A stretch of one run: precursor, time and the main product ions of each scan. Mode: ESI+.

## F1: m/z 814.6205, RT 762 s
814.6279: 100
814.6158: 72
814.6359: 48
814.5956: 47
814.6481: 41
814.5835: 18
814.6924: 11
814.5754: 8
814.6803: 6
814.5432: 4
814.7045: 4
814.7690: 2
814.8537: 2
815.0070: 2

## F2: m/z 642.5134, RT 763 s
642.5198: 100
642.5091: 87
88.1138: 5
59.0657: 2
102.1310: 2
255.2298: 2
457.2922: 2
527.4460: 2
580.8016: 2
598.3525: 2
601.4808: 2
611.7324: 2
619.5079: 2
625.5148: 2

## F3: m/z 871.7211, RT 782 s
788.6149: 100
813.6606: 95
871.7086: 95
813.6686: 90
813.6807: 90
871.7169: 90
813.6888: 79
788.6030: 68
813.6525: 63
788.6308: 47

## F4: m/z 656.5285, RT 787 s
656.5225: 100
656.5333: 61
82.0342: 5
127.1499: 5
379.0198: 5
569.8109: 5
571.5660: 5
589.6019: 5
606.5950: 5
639.2926: 5
639.4927: 5

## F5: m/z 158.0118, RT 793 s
158.0102: 100
98.9773: 69
158.0137: 54
98.9745: 52
98.9801: 47
98.0042: 5
54.9927: 5
97.9916: 5
54.9854: 2

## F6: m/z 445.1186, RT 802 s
59.0656: 100
59.0602: 80
429.0949: 80
341.0189: 39
428.4162: 39
429.0686: 39
59.0732: 20
88.1111: 20
113.1296: 20
154.1199: 20
179.0321: 20
186.1280: 20
189.0714: 20

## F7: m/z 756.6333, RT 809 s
756.6287: 100
756.6364: 77
756.6442: 72
738.6340: 37
738.6186: 26
738.6071: 22
738.6263: 22
576.5875: 15
738.5994: 15
594.5710: 11

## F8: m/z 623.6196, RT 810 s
623.6255: 100
623.6185: 96
59.0589: 7

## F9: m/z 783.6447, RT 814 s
783.6542: 100
783.6383: 95
765.6322: 22
765.6635: 17
765.6126: 11
262.2636: 5

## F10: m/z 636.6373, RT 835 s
636.6348: 100
636.6454: 52
59.0645: 13
618.5798: 8

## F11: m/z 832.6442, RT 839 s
832.6371: 100
787.6885: 6
830.0584: 6

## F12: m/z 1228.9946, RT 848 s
1228.9937: 100
835.6215: 10
836.6592: 10

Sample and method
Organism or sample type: Homo sapiens
Preparation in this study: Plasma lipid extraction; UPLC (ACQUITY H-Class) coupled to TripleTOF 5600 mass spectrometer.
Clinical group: healthy control
Material: plasma
Data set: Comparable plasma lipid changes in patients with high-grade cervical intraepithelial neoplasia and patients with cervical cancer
